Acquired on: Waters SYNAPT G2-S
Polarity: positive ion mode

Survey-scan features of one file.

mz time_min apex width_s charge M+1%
459.2845 6.70 4.6e2 118 - -
556.4373 6.76 6.5e2 52 - -
286.3096 6.76 6.3e2 117 - -
357.0114 6.76 4.6e2 57 - -
328.2079 6.76 4.6e2 82 - -
170.1647 6.76 4.4e2 37 - -
540.4455 6.76 4.2e2 41 - -
822.7454 6.76 3.9e2 82 - -
764.2150 6.82 6.6e2 60 - -
183.1935 6.82 5.0e2 48 - -
221.1383 6.82 4.8e2 70 - -
250.1905 6.82 4.7e2 45 - -
253.1922 6.82 4.0e2 37 - -
184.1448 6.82 3.4e2 25 - -
283.0481 6.90 6.3e2 85 - -
239.1479 6.90 5.8e2 250 - -
311.2039 6.90 5.3e2 45 - -
152.0706 6.90 5.3e2 25 - -
343.0129 6.90 5.2e2 32 - -
237.1596 6.90 4.9e2 52 - -
400.9824 6.90 4.9e2 44 - -
261.1944 6.90 4.8e2 28 - -
225.1447 6.90 4.7e2 33 - -
209.0114 6.90 4.3e2 65 - -
167.1542 6.90 4.2e2 25 - -
262.1781 6.90 3.8e2 33 - -
351.1412 6.90 3.5e2 70 - -
489.0519 6.90 3.2e2 25 - -
829.6574 6.90 2.7e2 37 - -
312.2148 6.95 6.2e2 37 - -
197.1277 6.95 6.1e2 57 - -
325.2095 6.95 5.7e2 20 - -
359.2388 6.95 5.6e2 28 - -
696.4320 6.95 5.5e2 138 - -
365.1361 6.95 5.5e2 20 - -
311.2003 6.95 5.4e2 37 - -
615.3994 6.95 5.2e2 97 - -
375.0957 6.95 5.1e2 25 - -
290.1733 6.95 4.9e2 57 - -
468.3874 6.95 4.9e2 57 - -
132.1017 6.95 4.8e2 28 - -
206.1360 6.95 4.7e2 37 - -
228.1029 6.95 4.4e2 68 - -
541.2598 6.95 4.4e2 97 - -
180.1032 6.95 4.3e2 37 - -
831.6799 6.95 4.3e2 40 - -
337.1011 6.95 3.9e2 32 - -
380.2896 6.95 3.7e2 21 - -
160.1807 6.95 3.4e2 53 - -
265.0211 6.95 3.2e2 20 - -
102.0916 7.03 6.2e2 21 - -
195.1573 7.03 5.8e2 28 - -
187.1438 7.03 5.8e2 32 - -
198.1593 7.03 5.7e2 24 - -
195.1119 7.03 5.6e2 25 - -
307.2006 7.03 5.5e2 48 - -
155.1182 7.03 5.3e2 32 - -
453.2036 7.03 5.2e2 57 - -
166.1595 7.03 5.2e2 28 - -
221.0853 7.03 4.6e2 44 - -
211.1434 7.03 4.5e2 25 - -
445.2868 7.03 4.5e2 48 - -
251.0464 7.03 4.5e2 45 - -
271.1504 7.03 4.2e2 37 - -
116.1068 7.03 3.9e2 37 - -
212.1643 7.03 3.6e2 20 - -
151.0969 7.03 3.5e2 65 - -
291.1401 7.03 3.4e2 52 - -
149.0447 7.03 3.0e2 44 - -
190.1434 7.09 7.0e2 40 - -
164.1282 7.09 6.7e2 32 - -
228.1513 7.09 5.7e2 28 - -
282.2074 7.09 4.2e2 32 - -
423.2175 7.09 3.6e2 60 - -
149.0823 7.09 3.3e2 37 - -
347.1794 7.17 5.9e2 45 - -
533.3409 7.17 5.2e2 45 - -
710.2050 7.17 5.1e2 85 - -
224.1645 7.17 5.0e2 53 - -
248.1615 7.17 4.6e2 40 - -
577.3663 7.17 3.6e2 76 - -
118.0650 7.17 3.4e2 45 - -
585.2850 7.17 3.1e2 17 - -
335.1665 7.23 5.9e2 135 - -
281.1850 7.23 5.4e2 61 - -
608.3850 7.37 3.9e2 60 - -
193.1440 7.43 3.7e2 20 - -
266.1968 7.43 3.6e2 20 - -
144.9823 7.56 5.7e2 25 - -
347.3104 7.56 2.8e2 20 - -
761.3896 7.56 2.3e2 25 - -
476.3095 7.64 5.8e2 32 - -
297.0469 7.64 4.9e2 25 - -
693.1749 7.64 3.8e2 23 - -
526.4300 7.64 2.6e2 45 - -
351.1383 7.64 2.5e2 36 - -
211.9130 7.70 5.6e2 53 - -
280.0981 7.70 5.1e2 33 - -
388.3924 7.70 5.0e2 56 - -
164.0069 7.70 4.3e2 40 - -
211.1805 7.70 3.2e2 36 - -
688.2040 7.76 5.9e2 40 - -
294.2075 7.76 4.4e2 20 - -
348.3290 7.84 6.1e2 32 - -
116.9860 7.84 3.3e2 43 - -
286.3080 7.84 3.0e2 32 - -
182.1743 7.84 2.8e2 36 - -
222.1487 7.84 2.6e2 32 - -
209.9145 7.90 6.3e2 65 - -
306.3084 7.90 5.0e2 41 - -
349.1830 7.90 3.1e2 25 - -
611.1724 7.98 6.9e2 56 - -
158.0127 7.98 5.9e2 37 - -
172.9425 7.98 2.7e2 60 - -
120.1020 8.03 5.6e2 28 - -
228.1013 8.03 5.0e2 60 - -
104.9923 8.03 3.6e2 45 - -
376.9236 8.03 2.7e2 23 - -
158.9963 8.11 6.9e2 28 - -
191.1379 8.11 5.6e2 33 - -
781.1348 8.11 4.0e2 33 - -
102.9683 8.17 7.1e2 88 - -
453.2078 8.17 5.6e2 28 - -
231.0836 8.17 5.5e2 37 - -
214.9538 8.17 4.4e2 28 - -
294.9293 8.17 4.0e2 61 - -
103.0056 8.17 3.6e2 32 - -
236.8864 8.17 2.5e2 32 - -
781.1484 8.23 6.9e2 50 - -
143.0185 8.23 6.3e2 45 - -
515.5355 8.23 5.7e2 207 - -
266.1578 8.23 4.7e2 20 - -
149.0836 8.23 3.5e2 37 - -
160.1802 8.31 6.7e2 20 - -
275.1043 8.31 6.1e2 72 - -
308.6867 8.31 5.9e2 20 - -
135.0442 8.31 5.2e2 52 - -
459.2763 8.31 4.6e2 53 - -
445.2600 8.31 4.3e2 77 - -
167.1536 8.31 4.0e2 80 - -
287.1632 8.37 6.1e2 73 - -
430.2398 8.37 5.6e2 142 - -
381.1092 8.37 5.2e2 28 - -
272.1594 8.37 4.5e2 28 - -
395.1648 8.37 4.3e2 69 - -
264.1947 8.37 4.2e2 32 - -
330.6991 8.37 4.1e2 28 - -
663.4568 8.45 6.1e2 37 - -
193.1244 8.45 5.3e2 57 - -
173.0781 8.45 5.3e2 35 - -
223.1447 8.45 4.8e2 57 - -
379.1923 8.45 4.6e2 57 - -
116.1063 8.45 3.8e2 17 - -
123.0554 8.51 6.8e2 53 - -
409.2728 8.51 6.4e2 52 - -
170.1174 8.51 5.5e2 65 - -
327.1889 8.51 4.5e2 25 - -
227.1995 8.51 4.1e2 37 - -
381.2484 8.59 7.2e2 45 - -
251.1497 8.59 7.1e2 85 - -
186.0736 8.59 6.8e2 62 - -
224.1638 8.59 6.4e2 174 - -
270.1822 8.59 6.3e2 49 - -
253.1901 8.59 5.8e2 121 - -
146.0810 8.59 5.3e2 44 - -
253.1444 8.59 5.3e2 52 - -
359.2385 8.59 4.9e2 77 - -
170.0810 8.59 4.5e2 40 - -
133.1017 8.59 4.3e2 24 - -
233.1634 8.59 4.1e2 60 - -
315.1762 8.59 4.0e2 60 - -
215.1258 8.59 3.9e2 77 - -
185.1641 8.59 3.8e2 37 - -
191.1329 8.59 3.1e2 48 - -
166.1592 8.64 7.2e2 171 - -
163.0745 8.64 6.8e2 65 - -
238.1800 8.64 6.3e2 207 - -
363.3100 8.64 6.0e2 82 - -
701.4024 8.64 5.7e2 69 - -
380.2923 8.64 5.6e2 122 - -
432.2775 8.64 5.5e2 276 - -
154.1220 8.64 5.3e2 28 - -
234.1336 8.64 4.9e2 64 - -
267.1342 8.64 4.7e2 44 - -
693.1789 8.64 4.3e2 37 - -
239.1740 8.64 4.0e2 57 - -
177.1275 8.64 3.6e2 28 - -
146.9804 8.64 3.6e2 49 - -
338.1816 8.64 3.4e2 37 - -
775.6035 8.64 2.9e2 40 - -
817.6617 8.70 5.5e2 110 - -
787.6028 8.70 5.0e2 32 - -
178.1225 8.70 4.6e2 199 - -
427.3863 8.70 4.4e2 37 - -
843.6807 8.70 4.2e2 20 - -
328.2075 8.70 4.0e2 82 - -
153.8600 8.70 3.9e2 53 - -
124.1121 8.70 3.9e2 117 - -
256.2641 8.70 3.6e2 40 - -
711.2049 8.78 6.2e2 49 - -
